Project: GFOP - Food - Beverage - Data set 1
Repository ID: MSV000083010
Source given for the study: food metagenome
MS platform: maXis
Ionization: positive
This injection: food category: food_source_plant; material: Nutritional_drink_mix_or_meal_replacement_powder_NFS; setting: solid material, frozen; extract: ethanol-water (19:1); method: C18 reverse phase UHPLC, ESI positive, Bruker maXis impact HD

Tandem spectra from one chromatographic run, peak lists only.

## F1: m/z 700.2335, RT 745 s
700.234	100
496.343	8
438.300	8
409.280	8
467.318	7
525.360	7
467.829	5
389.263	5
583.417	5
679.473	5
117.095	5
554.381	5
505.349	5
438.805	4
380.257	4
622.423	3
447.306	3
593.391	3
651.426	3
496.850	3
563.391	3
506.324	3

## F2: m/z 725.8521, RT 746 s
725.850	100
722.497	11
722.246	10
722.749	10
496.344	9
467.323	7
505.348	5
409.278	5
447.305	5
438.299	5
117.096	5
679.482	5
621.432	5
525.367	4
563.393	4
380.257	4
409.781	3
186.131	3
467.826	3
389.258	3
723.007	3
438.801	3

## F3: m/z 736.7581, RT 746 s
736.758	100
460.317	9
733.506	9
733.251	8
438.298	7
467.322	7
431.293	7
402.268	6
409.278	6
518.359	6
525.362	6
679.474	6
433.288	6
665.457	6
117.094	6
447.305	5
733.758	5
496.344	5
723.502	5
621.432	5
489.331	5
461.306	5

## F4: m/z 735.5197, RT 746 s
733.262	100
489.335	97
409.280	93
733.508	82
732.999	79
460.314	75
525.365	74
496.345	72
447.305	71
402.271	70
117.095	67
438.304	58
467.316	58
389.263	54
446.299	52
607.415	52
431.293	51
733.758	50
99.085	50
563.391	49
373.247	49
679.473	48

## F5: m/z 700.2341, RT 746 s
700.232	100
438.301	11
496.341	8
467.322	8
117.095	7
351.239	6
525.365	6
641.388	6
505.350	6
409.279	6
583.342	5
447.306	5
175.139	5
554.391	5
525.303	4
380.252	4
506.319	4
535.345	4
467.828	4
525.871	4
441.946	3
438.806	3

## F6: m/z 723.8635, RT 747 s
722.246	100
721.997	73
496.344	55
447.304	51
438.299	48
409.279	43
467.324	41
621.433	34
679.482	33
505.348	32
389.262	31
467.819	30
525.868	30
563.393	28
438.802	26
525.364	24
175.138	22
351.233	22
583.413	22
497.343	20
186.132	20
117.095	20

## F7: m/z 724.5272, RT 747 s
722.250	100
722.500	97
409.280	85
496.344	81
438.301	78
721.997	69
679.476	62
621.439	60
467.321	57
389.262	57
447.305	52
505.350	51
117.096	51
525.371	49
563.397	45
380.254	44
722.754	40
467.824	39
409.782	38
438.803	36
583.410	34
496.848	32

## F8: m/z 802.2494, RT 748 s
467.323	100
117.095	84
555.380	83
526.355	71
439.294	67
175.139	66
438.302	66
613.420	64
795.565	63
679.478	61
497.335	61
409.280	61
468.312	60
739.501	59
621.434	56
526.858	53
233.182	49
563.392	48
99.085	47
410.272	47
613.932	46
798.558	46

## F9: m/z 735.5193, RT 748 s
438.300	100
117.095	95
431.295	94
402.269	93
409.281	90
489.333	87
547.377	87
621.434	85
460.318	84
733.504	84
518.358	82
505.346	81
467.325	77
496.345	77
679.483	76
733.004	76
389.260	72
496.846	68
175.139	65
433.291	62
607.413	58
733.253	58

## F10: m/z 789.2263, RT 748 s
789.227	100
747.771	4
438.303	3
533.360	3
467.322	3
117.096	3
475.317	3
563.386	3
447.309	3
417.276	3
446.295	3
679.482	3
504.341	3
505.346	2
409.281	2
740.526	2
186.130	2
446.801	2
115.080	2
388.255	2
740.859	2
157.124	2

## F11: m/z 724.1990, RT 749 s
467.323	100
438.300	85
447.309	85
563.393	75
409.281	75
525.367	73
496.345	71
505.351	71
679.482	66
380.257	64
389.263	62
621.440	62
467.825	59
117.095	57
722.499	56
351.236	47
722.246	46
722.000	45
175.140	45
496.844	45
409.782	43
186.131	40

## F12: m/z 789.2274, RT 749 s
789.227	100
505.346	4
409.282	4
388.254	4
446.299	3
475.321	3
504.344	3
533.363	3
117.095	3
737.525	3
175.139	3
380.258	3
533.870	3
679.482	2
447.303	2
620.430	2
438.301	2
554.389	2
562.386	2
621.436	2
417.279	2
99.086	2

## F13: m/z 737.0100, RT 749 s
737.009	100
431.294	11
117.096	10
460.318	10
438.302	9
175.139	9
621.439	8
679.474	7
518.359	7
389.264	7
447.308	7
409.279	7
373.249	7
496.346	7
380.261	7
433.285	7
723.503	7
505.351	6
438.805	6
665.464	6
402.271	6
467.322	6

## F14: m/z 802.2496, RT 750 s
497.337	100
679.476	91
496.343	88
468.311	83
555.377	79
467.321	76
563.394	75
795.573	74
505.350	71
409.278	66
117.096	64
175.140	63
737.520	62
613.421	60
526.360	59
584.401	59
157.128	59
468.817	58
99.085	58
439.292	56
380.258	56
497.838	56

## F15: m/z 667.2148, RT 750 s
667.215	100
467.320	7
438.305	4
527.352	4
621.433	4
525.363	4
498.324	4
447.314	4
585.388	3
411.259	3
469.303	3
554.400	3
496.343	3
467.828	3
585.899	3
393.218	3
496.841	2
380.252	2
454.294	2
584.400	2
431.300	2
567.359	2

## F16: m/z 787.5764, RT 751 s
784.288	100
784.540	92
784.793	64
784.038	45
785.044	33
117.096	22
175.139	22
563.394	21
504.344	21
679.475	21
785.290	20
417.276	20
438.303	19
380.258	19
533.368	19
562.384	19
525.366	18
409.279	18
447.304	17
157.128	17
737.527	17
505.347	17

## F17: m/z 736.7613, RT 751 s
736.757	100
409.281	10
438.302	9
489.336	9
117.096	8
723.508	7
402.269	7
373.251	7
467.330	7
447.303	7
563.389	6
605.420	6
518.358	6
621.438	6
547.378	6
679.483	6
460.311	6
505.344	5
380.254	5
554.380	5
491.330	5
431.288	5

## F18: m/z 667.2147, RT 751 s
667.214	100
409.280	6
467.324	6
585.390	6
447.305	5
621.439	4
556.359	4
133.091	4
438.299	4
188.108	4
117.094	4
467.821	3
625.394	3
380.256	3
583.411	3
469.306	3
389.263	3
438.807	3
411.255	2
525.369	2
389.240	2
585.891	2

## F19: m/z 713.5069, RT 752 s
711.239	100
711.491	91
710.989	67
447.300	35
711.750	33
117.096	33
175.139	32
389.258	32
711.996	32
496.342	26
505.339	26
157.127	24
519.351	23
525.368	22
380.259	22
438.303	20
186.132	20
417.279	20
497.340	20
678.223	20
467.326	19
137.108	19

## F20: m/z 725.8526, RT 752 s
725.852	100
467.324	7
438.303	6
679.480	5
409.279	5
496.346	4
447.307	4
380.259	4
525.366	4
505.351	4
438.802	3
389.266	3
467.827	3
496.846	3
621.434	3
554.387	3
117.094	3
563.395	3
554.890	2
583.414	2
313.210	2
351.237	2

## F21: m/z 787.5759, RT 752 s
784.292	100
784.542	85
784.792	64
784.039	40
785.043	28
446.298	18
417.278	16
785.297	15
533.363	15
475.319	14
621.433	14
679.479	13
438.304	13
504.345	13
467.322	13
737.532	11
562.386	11
496.345	10
409.276	10
175.139	10
563.394	10
99.084	10

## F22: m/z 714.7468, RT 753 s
714.746	100
711.492	10
409.280	8
117.095	7
447.307	7
438.300	6
467.323	6
496.346	6
380.262	6
175.140	6
563.383	6
525.371	6
679.474	6
711.744	5
389.255	5
505.353	5
621.434	5
233.182	5
555.382	5
468.319	4
554.389	4
711.246	4

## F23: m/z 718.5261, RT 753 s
714.995	100
715.250	90
715.498	48
714.747	40
409.280	30
496.346	27
438.301	25
467.322	24
447.304	23
525.370	22
389.261	22
117.095	21
505.352	19
563.394	18
380.258	15
715.750	15
186.129	15
99.085	14
409.783	14
496.849	13
621.437	13
679.476	13

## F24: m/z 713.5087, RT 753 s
711.493	100
409.281	82
117.095	73
711.240	71
175.141	66
447.312	66
438.300	62
467.322	62
710.987	61
496.340	59
505.352	58
584.402	52
591.402	49
389.261	48
525.363	48
504.341	47
99.085	46
679.467	45
371.255	44
157.127	42
359.230	42
144.083	40

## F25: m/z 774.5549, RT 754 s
774.553	100
773.032	12
725.852	5
726.190	5
725.519	5
737.520	5
482.334	4
117.095	4
496.343	4
424.289	4
175.140	4
467.322	4
540.374	3
453.307	3
157.128	3
726.527	3
438.301	3
409.283	3
380.263	3
511.349	3
679.485	3
447.309	3

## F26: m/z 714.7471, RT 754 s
714.749	100
447.306	8
467.324	7
496.344	7
438.305	6
563.389	6
505.350	5
621.422	5
711.244	5
389.262	5
711.492	5
117.097	5
679.478	5
409.281	4
417.278	4
233.182	4
525.367	4
380.262	3
554.380	3
497.344	3
175.138	3
678.467	3

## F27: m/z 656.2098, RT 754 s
656.210	100
563.376	5
467.324	4
621.411	4
554.392	4
447.299	4
438.308	4
389.252	4
639.413	4
505.340	3
592.404	3
534.361	3
431.291	3
446.293	3
467.834	3
496.846	3
409.280	3
380.258	3
351.242	2
175.139	2
465.284	2
433.295	2

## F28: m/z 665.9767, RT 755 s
496.347	100
467.321	97
567.355	75
409.276	68
440.273	61
496.846	60
438.298	59
612.434	58
527.848	58
505.352	57
438.810	57
621.434	57
351.230	57
556.372	52
313.215	50
393.228	49
614.411	45
642.447	44
467.827	43
554.388	42
625.403	42
117.094	41

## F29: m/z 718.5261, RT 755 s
714.998	100
715.248	69
714.744	46
715.502	38
438.302	28
496.349	25
447.309	25
467.326	24
409.279	24
380.259	21
715.749	20
505.349	20
525.368	19
389.266	18
117.095	18
554.389	18
496.851	15
563.391	14
679.478	14
175.140	14
186.131	13
621.439	12

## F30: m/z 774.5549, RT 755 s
774.555	100
773.034	16
725.853	5
725.522	4
540.370	4
563.390	3
496.345	3
453.311	3
438.303	3
679.482	3
737.528	3
424.287	3
511.353	3
467.324	3
447.304	3
505.350	3
409.280	3
569.899	3
726.189	3
709.492	3
117.096	3
482.331	3

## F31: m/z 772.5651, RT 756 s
770.031	100
769.782	95
770.283	84
769.534	84
726.192	36
770.530	34
511.353	33
725.855	32
725.516	29
424.285	28
496.343	28
679.479	26
767.539	26
453.310	25
467.325	25
175.140	25
186.128	25
115.079	24
505.352	24
482.334	24
621.427	24
447.312	23

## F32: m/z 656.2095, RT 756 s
656.209	100
496.350	7
467.324	7
409.285	6
447.301	5
621.435	4
525.370	4
389.260	4
496.851	4
380.257	4
554.389	4
554.891	4
525.871	3
467.818	3
175.140	3
438.305	3
487.343	3
418.270	3
505.344	3
583.404	3
628.415	3
360.223	3

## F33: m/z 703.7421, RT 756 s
703.741	100
700.490	9
700.233	5
533.365	5
461.303	5
519.350	5
475.326	5
482.333	4
700.735	4
526.362	4
374.242	3
555.384	3
534.359	3
563.368	3
388.243	3
483.319	3
425.279	3
700.993	3
117.095	3
512.849	3
650.442	3
504.346	3

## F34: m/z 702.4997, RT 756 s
700.236	100
700.488	90
699.992	85
700.733	69
504.344	47
534.361	41
133.092	37
599.407	37
439.297	36
592.399	34
613.930	33
388.254	33
417.269	33
175.138	32
548.370	31
577.398	31
650.440	30
497.328	29
483.321	29
418.773	28
520.351	28
548.871	28

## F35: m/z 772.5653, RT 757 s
769.783	100
770.035	97
769.528	82
770.280	58
725.517	45
726.191	44
770.533	43
511.352	42
482.330	41
117.095	40
175.141	40
453.308	39
540.371	38
725.853	37
438.303	35
409.284	35
447.309	32
380.260	32
424.286	32
467.328	31
389.268	30
737.526	30

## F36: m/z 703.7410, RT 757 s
703.743	100
417.279	5
700.494	5
410.269	4
482.329	4
635.437	4
700.235	4
447.289	3
512.347	3
475.327	3
628.442	3
403.264	3
562.384	3
453.305	3
701.005	3
606.419	3
570.390	3
144.086	3
555.384	3
540.876	3
511.349	3
591.407	3

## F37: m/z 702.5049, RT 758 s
700.233	100
699.988	82
461.306	80
446.304	73
533.367	66
555.387	60
700.486	58
511.347	58
562.395	58
117.094	57
592.403	56
115.079	56
700.735	54
584.406	54
461.807	53
475.316	52
425.274	52
483.323	52
512.340	51
548.374	51
577.394	51
89.065	51

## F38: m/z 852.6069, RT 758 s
852.608	100
512.346	3
454.298	3
570.385	3
795.566	3
541.363	3
496.347	3
425.277	3
175.138	2
483.322	2
563.398	2
447.310	2
737.523	2
115.079	2
117.094	2
525.368	2
570.885	2
438.304	2
461.304	2
679.485	2
628.430	2
233.184	2

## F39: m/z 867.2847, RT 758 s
867.282	100
865.096	8
864.843	7
447.294	5
865.349	5
563.382	5
679.476	5
117.096	5
621.428	4
389.250	4
505.341	4
795.572	4
853.615	4
864.600	4
476.310	4
438.305	4
496.344	4
650.443	3
175.141	3
467.325	3
592.404	3
534.357	3

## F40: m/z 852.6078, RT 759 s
852.608	100
467.329	4
175.140	4
512.345	4
117.097	4
737.534	4
438.305	3
454.301	3
570.387	3
541.363	3
425.282	3
795.573	3
679.487	3
599.411	3
657.453	3
173.105	2
496.350	2
628.931	2
447.310	2
525.370	2
409.280	2
115.081	2

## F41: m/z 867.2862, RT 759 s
867.284	100
865.100	6
864.849	6
865.346	6
679.469	5
117.097	5
563.386	4
438.302	4
864.598	4
418.270	4
795.570	4
389.262	4
865.600	4
99.084	4
534.360	4
592.397	4
853.622	4
496.349	4
505.348	3
621.434	3
409.280	3
467.327	3

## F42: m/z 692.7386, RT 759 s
692.737	100
689.227	10
689.481	8
689.740	6
504.346	3
424.786	3
511.351	3
144.084	3
446.303	3
562.394	3
653.433	3
635.446	3
447.299	3
432.786	3
468.315	3
678.225	2
417.279	2
482.334	2
519.349	2
689.987	2
688.982	2
377.239	2

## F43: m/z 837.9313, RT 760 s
837.933	100
99.085	4
117.096	4
467.328	3
461.309	3
577.399	3
496.351	3
548.377	3
175.139	3
490.328	3
409.279	3
115.081	3
519.349	3
635.443	3
795.553	3
606.422	3
157.131	2
548.868	2
133.092	2
789.232	2
438.306	2
783.536	2

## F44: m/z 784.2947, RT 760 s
784.297	100
725.855	11
117.096	10
504.345	9
446.301	9
725.521	8
475.327	8
447.302	8
533.365	8
759.885	7
726.522	7
467.330	7
780.792	6
759.549	6
781.035	6
417.276	6
554.390	6
781.553	6
133.091	6
760.214	5
438.309	5
726.189	5

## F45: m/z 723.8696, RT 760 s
496.347	100
409.283	86
467.326	84
438.303	73
447.309	66
525.374	64
380.262	59
621.440	57
389.266	55
563.396	48
679.485	47
467.828	45
496.850	45
505.351	39
117.096	39
409.784	38
525.870	37
438.808	36
554.390	35
233.182	33
703.739	33
554.888	32

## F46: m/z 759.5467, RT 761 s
759.545	100
447.306	7
438.305	7
679.481	6
175.139	5
460.320	5
438.803	5
467.328	5
496.348	5
402.276	5
117.095	5
99.086	5
505.346	5
409.285	4
563.380	4
475.315	4
525.374	4
431.297	4
432.282	4
380.260	4
389.248	4
467.825	4

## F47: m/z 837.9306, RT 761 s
837.932	100
117.097	4
157.128	4
795.571	3
519.353	3
548.376	3
496.346	3
99.085	3
635.437	2
490.830	2
467.327	2
505.347	2
461.307	2
490.329	2
409.282	2
577.399	2
432.286	2
115.079	2
606.421	2
403.267	2
175.141	2
186.132	2

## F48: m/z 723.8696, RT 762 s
438.305	100
409.282	92
467.326	86
496.350	72
679.482	65
447.308	54
525.368	51
621.442	50
554.392	47
505.356	46
389.266	45
467.829	45
438.803	44
380.260	42
703.741	41
496.851	40
117.097	40
409.782	38
175.141	38
554.893	35
563.394	35
583.415	35

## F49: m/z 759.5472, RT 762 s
759.545	100
467.324	7
117.095	7
409.282	7
431.298	7
438.303	6
460.317	6
737.529	6
505.350	5
714.993	4
489.340	4
447.309	4
468.326	4
157.128	4
175.137	4
525.367	4
313.215	4
496.847	4
467.829	4
461.304	4
409.783	4
402.273	4

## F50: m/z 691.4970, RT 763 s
117.096	100
454.296	87
689.227	85
512.853	75
555.383	75
689.728	70
424.286	69
688.067	68
475.320	67
599.405	67
133.093	67
497.842	65
389.241	63
476.317	62
363.210	61
512.339	60
688.272	58
688.962	58
417.277	56
540.370	55
621.423	55
438.307	54

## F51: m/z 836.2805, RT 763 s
117.096	100
525.370	95
467.322	94
438.306	93
490.329	92
832.580	87
461.310	85
432.285	81
519.349	75
175.139	70
409.280	68
635.440	67
151.091	67
725.496	64
737.535	64
403.265	64
832.325	63
795.578	60
679.482	58
577.899	57
519.858	56
548.373	55

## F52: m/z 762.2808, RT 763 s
759.879	100
760.214	76
759.544	75
762.280	47
760.549	39
759.031	6
759.279	6
758.773	4
758.519	3
725.501	3
99.085	2
467.327	2
175.141	2
475.321	2
726.251	2
409.281	2
461.316	2
504.340	2
534.358	2
519.357	2
760.655	2
621.422	2

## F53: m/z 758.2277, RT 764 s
467.327	100
496.346	68
737.528	67
175.140	65
409.284	63
433.289	61
489.335	61
679.478	59
117.096	57
714.996	56
380.261	55
431.295	54
554.395	54
607.416	52
489.844	51
518.357	46
525.369	46
563.388	46
402.275	45
115.081	44
583.407	43
723.511	43

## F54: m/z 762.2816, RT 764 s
759.880	100
759.542	84
760.214	69
762.280	47
760.549	42
759.032	4
758.774	4
759.277	3
99.086	3
758.521	3
117.096	2
490.329	2
115.079	2
175.140	2
133.089	2
467.323	2
759.992	2
417.280	2
475.325	2
556.373	2
629.435	2
157.128	2

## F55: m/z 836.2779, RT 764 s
117.096	100
832.581	98
461.305	81
175.138	80
795.571	73
832.328	73
490.330	70
432.285	67
438.304	66
548.379	65
519.350	61
832.823	60
151.090	56
577.392	54
519.855	53
496.348	51
447.309	48
99.084	47
621.440	46
409.285	46
467.325	43
186.131	43

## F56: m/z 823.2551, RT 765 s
823.253	100
820.817	9
821.065	9
820.569	6
821.324	5
410.272	5
821.579	4
526.364	3
497.841	3
439.295	3
496.344	3
438.302	3
468.314	3
555.386	3
797.543	3
555.883	3
795.564	3
497.334	3
117.095	3
175.141	3
186.128	3
381.251	3

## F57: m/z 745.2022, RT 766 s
745.203	100
438.304	8
467.322	8
380.259	7
496.347	6
737.528	6
186.130	5
525.371	5
409.283	5
447.308	5
496.846	4
175.143	4
554.389	4
117.096	4
505.347	4
621.434	4
563.394	4
725.750	3
525.868	3
726.002	3
725.504	3
438.808	3

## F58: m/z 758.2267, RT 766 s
438.300	100
496.345	97
409.285	90
740.520	81
117.096	77
467.321	76
505.349	76
740.266	72
175.139	70
431.295	69
489.336	67
665.466	65
389.264	64
460.314	64
491.343	63
518.360	62
554.384	62
157.130	60
621.438	58
525.371	57
447.309	57
496.847	56

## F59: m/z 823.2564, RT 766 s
823.255	100
821.075	9
820.817	8
820.570	5
821.321	5
497.338	4
438.302	4
439.293	3
468.316	3
821.568	3
526.364	3
584.401	3
409.278	3
737.526	3
410.270	3
496.343	2
447.308	2
525.366	2
380.257	2
496.850	2
117.096	2
468.822	2

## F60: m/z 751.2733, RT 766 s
751.273	100
748.020	12
748.273	10
747.771	9
117.094	6
747.520	5
446.298	4
527.351	4
725.855	4
737.523	4
736.757	4
489.337	4
115.081	4
496.347	4
99.085	4
726.185	4
725.513	4
447.310	4
467.325	4
736.506	4
175.138	4
505.343	4

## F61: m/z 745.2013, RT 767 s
745.202	100
438.305	8
496.347	7
467.323	7
409.281	7
447.307	6
679.484	6
505.353	5
117.096	5
525.368	5
380.261	5
737.527	5
467.827	4
496.847	4
621.443	4
175.139	4
389.265	4
563.400	3
438.800	3
186.132	3
583.412	3
351.240	3

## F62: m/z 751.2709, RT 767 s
751.271	100
747.769	11
748.015	10
117.096	7
748.264	7
99.085	7
519.350	5
748.515	4
490.332	4
468.313	4
233.186	4
475.319	4
431.296	4
175.140	4
447.302	4
747.512	4
636.428	4
577.395	4
607.413	4
563.393	3
725.848	3
388.262	3

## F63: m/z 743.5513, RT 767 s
740.264	100
740.516	87
740.764	56
740.012	42
741.019	35
467.326	18
438.304	18
496.347	16
447.308	15
563.393	14
554.390	13
505.353	13
737.527	12
117.095	11
438.804	11
525.370	10
679.484	10
175.140	9
741.264	9
409.781	9
380.259	9
389.261	9
